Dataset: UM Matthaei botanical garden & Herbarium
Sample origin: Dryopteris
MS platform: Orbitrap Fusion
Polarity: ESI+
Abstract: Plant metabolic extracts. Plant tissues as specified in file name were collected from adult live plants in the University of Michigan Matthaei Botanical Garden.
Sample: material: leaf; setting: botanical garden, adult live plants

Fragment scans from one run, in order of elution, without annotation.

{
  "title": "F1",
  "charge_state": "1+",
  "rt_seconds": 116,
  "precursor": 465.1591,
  "peaks": [[303.052, 121], [303.105, 457], [303.155, 37], [403.157, 54], [465.157, 999]]
}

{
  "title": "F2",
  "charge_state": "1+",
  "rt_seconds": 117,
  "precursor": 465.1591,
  "peaks": [[56.934, 33], [64.069, 42], [82.923, 64], [98.060, 44], [138.146, 45], [196.068, 46], [240.276, 55], [254.126, 45], [263.002, 47], [270.006, 42], [289.203, 52], [303.051, 351], [303.105, 542], [303.155, 208], [334.920, 124], [334.958, 64], [344.861, 50], [350.721, 53], [369.060, 44], [403.156, 52], [423.093, 55], [465.155, 999]]
}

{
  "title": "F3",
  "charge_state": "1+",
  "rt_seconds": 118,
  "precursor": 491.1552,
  "peaks": [[163.075, 55], [203.052, 145], [224.819, 44], [267.102, 107], [303.105, 263], [311.090, 999], [329.101, 418], [334.925, 104], [334.964, 51]]
}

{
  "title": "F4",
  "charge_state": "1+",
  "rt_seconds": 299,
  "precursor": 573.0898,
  "peaks": [[127.000, 81], [149.021, 71], [209.041, 86], [227.053, 128], [271.042, 686], [324.024, 112], [325.031, 192], [511.086, 44], [529.095, 89], [573.084, 999]]
}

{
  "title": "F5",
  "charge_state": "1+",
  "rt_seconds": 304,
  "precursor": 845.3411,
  "peaks": [[347.094, 311], [521.235, 999], [845.340, 258]]
}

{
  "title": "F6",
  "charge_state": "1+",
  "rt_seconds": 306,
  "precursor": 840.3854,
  "peaks": [[85.029, 70], [145.049, 117], [163.060, 43], [167.070, 999], [337.201, 140]]
}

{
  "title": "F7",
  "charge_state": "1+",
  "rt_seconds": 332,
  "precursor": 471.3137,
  "peaks": [[165.091, 999], [221.081, 174], [222.083, 100], [223.086, 105], [307.226, 52], [471.312, 53]]
}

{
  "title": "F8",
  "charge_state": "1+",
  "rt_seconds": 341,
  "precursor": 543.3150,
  "peaks": [[82.901, 20], [83.042, 14], [203.052, 66], [334.876, 43], [334.916, 29], [348.058, 15], [363.250, 80], [381.261, 219], [481.313, 340], [543.314, 999]]
}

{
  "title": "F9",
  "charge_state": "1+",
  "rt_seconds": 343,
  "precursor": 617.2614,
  "peaks": [[82.097, 42], [87.979, 41], [128.846, 46], [182.813, 50], [198.062, 43], [379.225, 52], [382.210, 230], [426.201, 939], [456.212, 580], [507.041, 55], [585.625, 52], [587.249, 541], [617.259, 999]]
}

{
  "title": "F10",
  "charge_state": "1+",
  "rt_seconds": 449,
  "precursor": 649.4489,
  "peaks": [[131.107, 57], [177.088, 977], [193.119, 406], [207.099, 542], [223.130, 999], [253.140, 653], [269.171, 87], [283.151, 43], [299.182, 93], [369.224, 50]]
}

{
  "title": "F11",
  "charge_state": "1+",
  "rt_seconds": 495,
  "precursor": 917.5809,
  "peaks": [[480.252, 47], [503.244, 164], [517.223, 58], [521.253, 101], [547.236, 92], [551.266, 845], [552.278, 350], [561.208, 51], [565.244, 301], [579.261, 599], [580.269, 83], [606.247, 133], [607.255, 363], [611.249, 40], [621.256, 178], [638.273, 66], [639.281, 999], [799.549, 74], [830.568, 79], [885.549, 275], [899.540, 59], [917.574, 542]]
}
